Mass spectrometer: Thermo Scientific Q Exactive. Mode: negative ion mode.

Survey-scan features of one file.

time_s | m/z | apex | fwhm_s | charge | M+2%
82 | 208.934 | 5.7e5 | 17 | - | -
90 | 235.953 | 7.8e5 | 39 | - | -
91 | 146.966 | 5.4e5 | 9 | - | -
124 | 265.148 | 5.8e5 | 9 | 1 | 4
124 | 485.282 | 6.5e5 | 8 | 1 | 4
126 | 311.169 | 1.0e6 | 8 | 1 | 4
126 | 325.184 | 9.2e5 | 8 | 1 | 5
131 | 225.072 | 9.6e5 | 8 | 1 | 4
145 | 311.295 | 5.8e5 | 5 | 1 | -
148 | 283.264 | 5.5e7 | 6 | 1 | 1
148 | 281.248 | 2.8e6 | 5 | 1 | -
148 | 91.022 | 6.2e5 | 2 | - | -
148 | 269.248 | 5.4e5 | 5 | 1 | -
149 | 279.233 | 7.7e5 | 5 | 1 | -
149 | 255.233 | 9.4e7 | 6 | 1 | 1
149 | 529.462 | 8.5e6 | 7 | 1 | 6
149 | 679.317 | 7.3e5 | 7 | 1 | -
149 | 315.254 | 5.3e5 | 6 | 1 | 8
150 | 599.488 | 4.8e5 | 8 | 1 | 11
151 | 255.362 | 6.7e5 | 3 | 1 | -
151 | 447.134 | 5.3e5 | 5 | 1 | -
151 | 255.101 | 5.3e5 | 5 | 1 | -
152 | 695.311 | 1.9e6 | 7 | 1 | 7
152 | 627.520 | 1.6e6 | 8 | 1 | 8
152 | 241.217 | 5.3e5 | 6 | 1 | -
152 | 473.399 | 4.3e5 | 8 | 1 | 7
152 | 227.201 | 4.9e6 | 5 | 1 | 1
152 | 299.201 | 4.7e5 | 5 | 1 | -
154 | 293.176 | 2.9e6 | 6 | 1 | 1
155 | 91.022 | 6.8e5 | 3 | - | -
156 | 205.159 | 1.7e7 | 6 | 1 | 1
156 | 199.170 | 1.2e6 | 5 | 1 | -
156 | 91.022 | 1.0e6 | 5 | - | -
156 | 265.181 | 6.4e5 | 5 | 1 | -
158 | 91.022 | 2.9e6 | 2 | 1 | 4
158 | 165.040 | 1.2e7 | 13 | 1 | 7
158 | 373.045 | 6.3e6 | 5 | 1 | 15
158 | 445.353 | 2.6e6 | 7 | 1 | 5
158 | 149.009 | 2.0e6 | 12 | 1 | 5
158 | 447.063 | 1.5e6 | 9 | 1 | 20
